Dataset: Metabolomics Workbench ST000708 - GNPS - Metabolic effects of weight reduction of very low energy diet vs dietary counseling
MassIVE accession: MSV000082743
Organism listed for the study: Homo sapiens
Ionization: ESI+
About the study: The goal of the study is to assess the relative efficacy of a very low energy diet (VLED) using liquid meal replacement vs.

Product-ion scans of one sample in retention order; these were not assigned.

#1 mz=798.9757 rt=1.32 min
**0-25%** 796.9256, 796.4335, 796.4198, 544.3359, 539.8071, 539.3551, 539.3136, 534.3561, 502.3360, 455.1894, 240.0929, 104.1059
**25-100%** 798.9750

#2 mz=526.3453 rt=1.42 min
**0-25%** 518.3129, 509.4230, 509.3746, 508.2784, 483.2519, 467.3109, 425.1596, 425.1317, 423.2400, 405.9476, 385.2707, 343.2937, 337.2780, 184.0688, 161.0182, 104.1063
**25-100%** 526.3463, 467.2744

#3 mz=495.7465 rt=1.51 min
**0-25%** 419.2570, 313.2742, 124.9995, 104.1074, 86.0971
**25-100%** 478.3275, 184.0729

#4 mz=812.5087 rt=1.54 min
**0-25%** 782.4818, 782.4423, 535.3246, 534.3167, 534.2896, 519.3391, 518.3647, 518.3219, 518.2973, 515.3135, 503.3350, 496.3422, 461.2538, 459.2385, 419.1794, 184.0706, 104.1102
**25-100%** 812.5035

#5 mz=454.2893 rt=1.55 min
**0-25%** 436.2829, 393.2355, 282.2784
**25-100%** 313.2745

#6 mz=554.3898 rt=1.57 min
**0-25%** 554.3954, 478.3297, 184.0732, 104.1077
**25-100%** 496.3397

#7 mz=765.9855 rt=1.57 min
**0-25%** 519.3507, 519.3196, 460.2498, 459.2529, 104.1072
**25-100%** 765.9808, 518.3166

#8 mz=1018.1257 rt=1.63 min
**0-25%** 1014.8759, 955.5054, 941.4929, 770.4628, 523.3586, 522.3543, 510.3546, 497.3417, 496.3395, 478.3291, 184.0719, 104.1073
**25-100%** 1018.1328

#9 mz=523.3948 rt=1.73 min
**0-25%** 521.6953, 446.2755, 340.2926, 258.1101, 124.9999, 105.1104, 104.1078, 86.0979
**25-100%** 505.3485, 185.0764, 184.0735

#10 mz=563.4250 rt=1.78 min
**0-25%** 545.3419, 528.4276, 504.2604, 504.2388, 503.3125, 503.2301, 339.2505, 283.1861, 247.1672
**25-100%** 563.4279

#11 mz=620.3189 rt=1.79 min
**0-25%** 618.3492, 603.4421, 560.2993, 504.2732, 501.2281, 457.2058, 445.2006, 441.2056, 321.2301, 321.2113, 184.0719, 162.9450, 104.1082
**25-100%** 620.3218

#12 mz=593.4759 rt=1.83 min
**0-25%** 576.4946, 576.4652, 539.4576, 533.3705, 533.3444, 521.4343, 510.3645, 475.3809, 461.3757, 435.3511, 417.3363, 389.3447, 280.2301, 279.2353
**25-100%** 593.4841, 575.4676, 558.4630, 557.4573

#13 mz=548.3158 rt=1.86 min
**0-25%** 162.9549, 124.9998, 86.0974
**25-100%** 530.3593, 489.2381, 184.0726, 104.1081

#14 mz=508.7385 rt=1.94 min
**0-25%** 508.8601, 508.8330, 508.4176, 508.3977, 508.3364
**25-100%** 508.3749

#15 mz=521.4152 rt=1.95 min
**0-25%** 512.3340, 510.3508, 492.3491, 485.3802, 473.2530, 465.1853, 462.2573, 461.2241, 405.3707, 391.3507, 279.2323, 185.0757, 184.0733, 104.1073
**25-100%** 521.4191, 503.4102, 467.3889, 401.1975

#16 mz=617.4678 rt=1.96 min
**0-25%** 599.4792, 533.3377, 532.3350, 473.2655, 339.2458
**25-100%** 617.4719

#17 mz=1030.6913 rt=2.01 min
**0-25%** 1019.7173, 1019.6656, 982.6019, 970.5229, 549.2999, 548.3112, 534.3292, 533.3530, 533.3278, 532.3308, 520.3317, 510.3608, 510.3353, 492.3470, 482.3648, 473.2681, 104.1100
**25-100%** 1030.6825

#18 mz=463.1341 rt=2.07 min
**0-25%** 445.3830, 445.1246, 427.3687, 403.2065, 341.0167, 266.9950, 265.0143, 167.0580, 149.0466
**25-100%** 446.1165, 430.0878, 371.1016, 355.0685, 342.0192, 297.0770, 281.0507, 223.0618, 207.0312

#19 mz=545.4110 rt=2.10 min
**0-25%** 543.6837, 527.4495, 527.4128, 527.3486, 504.2936, 489.1783, 487.3130, 487.2649, 486.2693, 485.2780, 485.1539, 483.1857, 468.1658, 444.1230, 184.0631, 146.9846, 104.1061
**25-100%** 545.4188

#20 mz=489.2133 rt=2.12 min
**0-25%** 472.3588, 471.4236, 433.1952, 429.1322, 241.0586, 223.0532, 175.0162, 165.0312, 147.0189, 129.0122
**25-100%** 489.2155, 433.1556, 377.0921, 321.0297

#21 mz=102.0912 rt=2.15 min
**0-25%** 60.0840
**25-100%** 102.0936, 60.0480

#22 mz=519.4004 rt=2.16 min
**0-25%** 517.7573, 502.3942, 501.4194, 501.3922, 483.3987, 465.3813, 460.2978, 460.2535, 459.2429, 459.2242, 459.1948, 447.3553, 405.2975, 313.2861, 301.2232, 277.2140, 239.1611
**25-100%** 519.4033

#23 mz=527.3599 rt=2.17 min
**0-25%** 509.4062, 509.3711, 509.3488, 497.2561, 492.4002, 471.1046, 467.3867, 467.1944, 457.1538, 446.4360, 407.2752, 187.0775, 127.0105, 104.1078, 86.0957
**25-100%** 186.0769, 185.0761, 184.0736

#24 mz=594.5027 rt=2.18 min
**0-25%** 576.4976, 576.4692, 564.8811, 558.4516, 541.4514, 534.2898, 523.4395, 463.3861, 449.3448, 436.2419, 435.3387, 391.3532, 297.2054, 280.2302, 279.2328, 184.0670
**25-100%** 577.4779, 559.4713

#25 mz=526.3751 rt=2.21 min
**0-25%** 524.7099, 508.3638, 343.3120, 186.0773, 185.0757, 124.9981, 104.1079, 86.0975
**25-100%** 526.3775, 184.0726

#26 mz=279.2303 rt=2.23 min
**0-25%** 237.1802, 219.0877, 219.0516, 205.0874, 173.0531, 171.0349, 135.1192, 123.1166, 121.0314, 95.0873, 81.0722, 67.0543
**25-100%** 279.2288, 201.0464, 159.0318, 158.9955, 149.0228, 98.9751

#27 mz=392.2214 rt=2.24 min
**0-25%** 392.2225, 375.0750, 351.1977, 328.1814, 308.1512, 306.1372, 271.9414, 167.0310, 150.0262
**25-100%** 310.1671, 149.0247

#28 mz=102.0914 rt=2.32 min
**0-25%** 60.0834
**25-100%** 102.0931, 60.0476

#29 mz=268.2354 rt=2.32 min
**0-25%** 251.1662, 226.1477, 191.1502, 185.1644, 181.1383, 167.1547, 127.0888, 126.0894, 108.0795, 84.0828, 59.0571
**25-100%** 268.2387, 251.1877, 209.1671, 195.0990, 152.1091, 149.0255, 143.1521

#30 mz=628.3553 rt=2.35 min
**0-25%** 626.4664, 611.4765, 568.3289, 525.2341, 512.3010, 295.2301, 281.2488, 277.2117, 105.1110, 104.1079
**25-100%** 628.3541, 546.3525, 487.2803, 465.2377

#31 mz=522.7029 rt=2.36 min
**0-25%** 124.9976
**25-100%** 506.3832, 505.4117, 504.4279, 492.3242, 468.3917, 459.2088, 184.0715, 104.1129

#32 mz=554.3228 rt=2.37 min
**0-25%** 546.3623, 546.3516, 537.2225, 519.4346, 496.3647, 495.1823, 494.1895, 487.2885, 487.2669, 487.2513, 433.1495, 377.0918, 321.2042, 321.0308, 104.1092, 104.1049
**25-100%** 554.3291, 494.1707

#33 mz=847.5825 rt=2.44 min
**0-25%** 829.5641, 829.5182, 816.5233, 763.4554, 706.4433, 625.3035, 565.3242, 562.3172, 547.3571, 524.3683, 509.2945, 506.3496, 488.2852, 487.2751, 184.0724, 104.1063
**25-100%** 847.5752, 546.3500

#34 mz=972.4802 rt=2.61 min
**0-25%** 972.4817, 655.3388, 638.3087, 581.2426
**25-100%** 654.3320, 637.3056

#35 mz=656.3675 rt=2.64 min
**0-25%** 638.3090, 637.3015, 582.2442, 527.1864, 526.1814
**25-100%** 639.3107, 583.2484

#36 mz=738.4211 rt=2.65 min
**0-25%** 736.0530, 659.2811, 637.3051, 581.2425, 525.1727, 102.1282, 102.0907, 101.1132, 100.1122
**25-100%** 738.4137

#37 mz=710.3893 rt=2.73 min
**0-25%** 692.3909, 672.4017, 669.2687, 650.4534, 650.3672, 650.1025, 647.4942, 637.3063, 632.4193, 581.2551, 581.2347, 545.2831, 472.1648, 429.2343, 380.3224, 74.0981, 74.0921
**25-100%** 710.3931

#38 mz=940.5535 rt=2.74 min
**0-25%** 896.5325, 659.3393, 659.3247, 304.2571
**25-100%** 940.5649, 659.2801

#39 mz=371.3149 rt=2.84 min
**0-25%** 354.3616, 354.3111, 353.3195, 266.9936, 101.0576, 88.1175, 83.0529
**25-100%** 371.3201, 355.0782, 354.3456, 354.1995, 311.1346, 292.9983, 259.2029, 147.0610, 129.0556, 111.0426

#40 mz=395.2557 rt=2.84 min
**0-25%** 360.1815, 353.2823, 274.9528, 274.9230, 230.9319, 210.1220, 114.0900
**25-100%** 395.2556, 335.2223, 321.2134

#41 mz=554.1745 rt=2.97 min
**0-25%** 554.1757, 537.1512, 519.1396, 445.1239, 429.0891, 341.0162, 297.0821, 281.0509, 266.9987, 223.0632, 207.0313
**25-100%** 371.1011, 355.0695

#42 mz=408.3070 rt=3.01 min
**0-25%** 406.2932, 391.2891, 362.3022, 248.1598, 222.1814, 220.1636, 206.1495, 178.1214, 167.0322, 164.1019, 150.0884, 149.0224, 94.0257, 81.0198
**25-100%** 408.3069, 266.1727, 250.1768, 221.1746

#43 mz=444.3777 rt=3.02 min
**0-25%** 427.3747, 427.3022, 409.3672, 384.2516, 384.2390, 383.2339, 381.3893, 381.3664, 363.3655, 345.3495, 323.2327, 315.1729, 310.2099, 309.2137, 185.1178
**25-100%** 444.3830, 324.2279, 59.0630

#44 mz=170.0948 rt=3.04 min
**0-25%** 153.1268, 152.0744, 128.0523, 95.9696, 93.0555, 92.0493, 66.0467, 65.0432
**25-100%** 170.0971

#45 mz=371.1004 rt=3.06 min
**0-25%** 281.0779, 267.0278, 265.0112, 208.9428, 147.0626, 111.0458, 101.0273, 57.0755
**25-100%** 371.0994, 355.0687, 281.0488, 268.1627, 267.0092, 266.9950, 259.1832, 250.9623, 129.0534, 101.0569

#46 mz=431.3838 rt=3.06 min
**0-25%** 413.3477, 266.9886, 247.2542, 244.2461, 244.1904, 243.2083, 228.1937, 209.1551, 180.1800, 173.1248, 165.1032, 165.0878, 105.0657, 102.1400, 100.1110, 95.0839, 69.0719
**25-100%** 431.3863

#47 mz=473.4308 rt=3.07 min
**0-25%** 455.3151, 420.3878, 413.2613, 410.3263, 323.2159, 309.2065, 184.0772, 88.0855, 88.0756
**25-100%** 473.4301, 88.1125

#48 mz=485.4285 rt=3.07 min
**0-25%** 467.3778, 467.3672, 450.3975, 449.2680, 444.3185, 444.2724, 425.3648, 425.3080, 425.2177, 383.2578, 326.2873, 323.2374, 323.2222, 307.2438
**25-100%** 485.4304, 384.2491, 324.2283, 100.1123

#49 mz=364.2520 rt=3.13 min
**0-25%** 347.2462, 346.2913, 329.2518, 327.2911, 273.2720, 272.2650, 255.2708, 255.2609, 254.2763, 254.2557, 253.2589, 235.2433, 85.1035, 72.0881, 57.0751
**25-100%** 347.3047, 329.2968, 323.2252

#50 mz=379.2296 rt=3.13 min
**0-25%** 379.2286, 361.1799, 337.1997, 336.1925, 296.1870, 296.1698, 254.1510, 236.1374, 236.1148, 232.0786, 214.9637, 209.1471, 152.0345, 119.0854
**25-100%** 338.2052

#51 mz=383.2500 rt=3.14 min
**25-100%** 383.2532, 323.2258

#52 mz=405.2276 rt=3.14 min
**0-25%** 364.2502, 345.2994, 345.2200, 341.2391, 335.2786, 327.2902, 327.2731, 321.2738, 293.2407, 277.2988, 253.2524, 249.2549, 239.1487, 149.0231, 95.0861, 81.0696
**25-100%** 405.2288, 323.2256

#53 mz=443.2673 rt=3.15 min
**0-25%** 383.2474, 341.2434, 341.2283, 322.2024
**25-100%** 443.2695, 323.2246, 309.2090

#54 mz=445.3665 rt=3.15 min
**0-25%** 428.3023, 427.3640, 427.3441, 427.3207, 404.2261, 385.2496, 384.2741, 367.2650, 325.2323, 324.2483, 324.2252, 323.2217, 311.2110, 310.2070, 307.2422, 186.1264, 165.0914
**25-100%** 445.3661

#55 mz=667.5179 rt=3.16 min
**0-25%** 665.3978, 607.4956, 415.2739, 383.2478, 323.2245, 309.2097
**25-100%** 667.5173

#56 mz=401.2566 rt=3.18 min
**0-25%** 210.1306, 153.0251, 145.1175, 72.0583
**25-100%** 401.2603, 341.0934, 323.2236, 312.2902

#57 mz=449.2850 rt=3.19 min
**0-25%** 413.3298, 389.2907, 347.3152, 315.2302, 307.2448, 121.1021, 104.9897, 59.0636
**25-100%** 449.2804, 389.2549, 367.2792

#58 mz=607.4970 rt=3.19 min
**0-25%** 547.2783, 547.2405, 429.3663, 341.2368
**25-100%** 607.4977, 323.2348, 323.2217

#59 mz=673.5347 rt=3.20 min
**0-25%** 613.5123, 613.4849, 613.4105, 389.2667, 367.2825, 315.2277
**25-100%** 673.5300, 329.2412

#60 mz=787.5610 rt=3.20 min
**0-25%** 727.4548, 695.4974, 667.5297, 653.5022, 635.5087, 635.4852, 401.2608, 383.2472
**25-100%** 787.5603, 727.5394, 443.2635, 309.2094

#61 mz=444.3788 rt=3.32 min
**0-25%** 427.3783, 427.3570, 427.3142, 427.2983, 409.3549, 384.2444, 381.3637, 324.2292, 323.2331, 315.1743, 310.2264, 310.2053, 309.2022, 297.2451, 277.2203, 185.1178
**25-100%** 444.3798, 59.0629

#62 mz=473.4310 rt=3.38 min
**0-25%** 455.3343, 413.3080, 353.2320
**25-100%** 473.4262, 413.2660, 88.1127

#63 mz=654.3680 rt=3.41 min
**0-25%** 654.3679, 581.2787, 353.1858
**25-100%** 637.3367

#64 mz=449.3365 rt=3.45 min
**0-25%** 431.3629, 431.1066, 431.0839, 431.0654, 413.3345, 366.1718, 348.2136, 223.0722, 209.0276
**25-100%** 449.3388, 59.0631

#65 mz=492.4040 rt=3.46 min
**0-25%** 419.2382, 391.2803, 325.2317, 307.1085, 251.0435, 149.0224, 101.1125, 100.1109, 60.0848
**25-100%** 492.4026, 475.2990, 363.1738, 102.1276

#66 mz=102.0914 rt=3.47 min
**0-25%** 60.0836, 58.0680
**25-100%** 102.0933, 60.0479

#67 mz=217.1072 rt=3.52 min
**0-25%** 200.1548, 200.0999, 200.0909, 173.0812, 158.9409, 158.0027, 157.0329, 156.9904, 155.0836, 139.0031, 128.0808, 115.9649, 111.0450
**25-100%** 217.1042, 157.0157, 155.0718, 129.0595, 98.9760

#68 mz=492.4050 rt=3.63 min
**0-25%** 475.1599, 419.2343, 409.2050, 391.2809, 307.1082, 251.0456, 149.0228, 101.1141, 100.1131, 60.0826
**25-100%** 492.4035, 475.2978, 363.1705, 102.1283

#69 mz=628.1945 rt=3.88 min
**0-25%** 611.1710, 593.1584, 429.0878, 389.1082, 341.0164, 297.0814, 281.0504, 266.9979, 241.0741, 223.0632, 207.0305, 73.0487
**25-100%** 628.1929, 445.1190, 371.1001, 355.0690

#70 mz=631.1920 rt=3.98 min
**0-25%** 614.1687, 571.4128, 448.1172, 447.1255, 371.0998, 344.0199, 343.0119, 283.0479, 224.0602, 223.0652
**25-100%** 631.1939, 374.1006, 373.1002, 372.1045, 358.0666, 357.0624, 356.0703, 355.0690

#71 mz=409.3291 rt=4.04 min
**0-25%** 392.3182, 349.0026, 280.1645, 168.0369, 167.0325, 150.0474, 71.0870
**25-100%** 409.3289, 392.2831, 150.0270, 149.0223

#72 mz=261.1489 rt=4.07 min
**0-25%** 244.1107, 243.2059, 226.1826, 201.1010, 201.0667, 201.0245, 160.0362, 159.9973, 159.0313, 141.0405, 141.0056, 140.9969, 140.9657, 99.9851, 99.9764
**25-100%** 158.9973, 140.0018, 98.9757

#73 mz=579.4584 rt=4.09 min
**0-25%** 562.4944, 561.4876, 544.4816, 543.4890, 543.4507, 526.4669, 418.3867, 317.2473, 293.2455, 147.1180
**25-100%** 579.4576

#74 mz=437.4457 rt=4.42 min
**0-25%** 420.3122, 407.7960, 405.3953, 392.2928, 392.2840, 375.2660, 354.1970, 350.3448, 318.1819, 317.1675, 256.9657, 150.0228, 149.0349, 149.0176
**25-100%** 420.3397, 377.2856, 100.1137, 88.1110
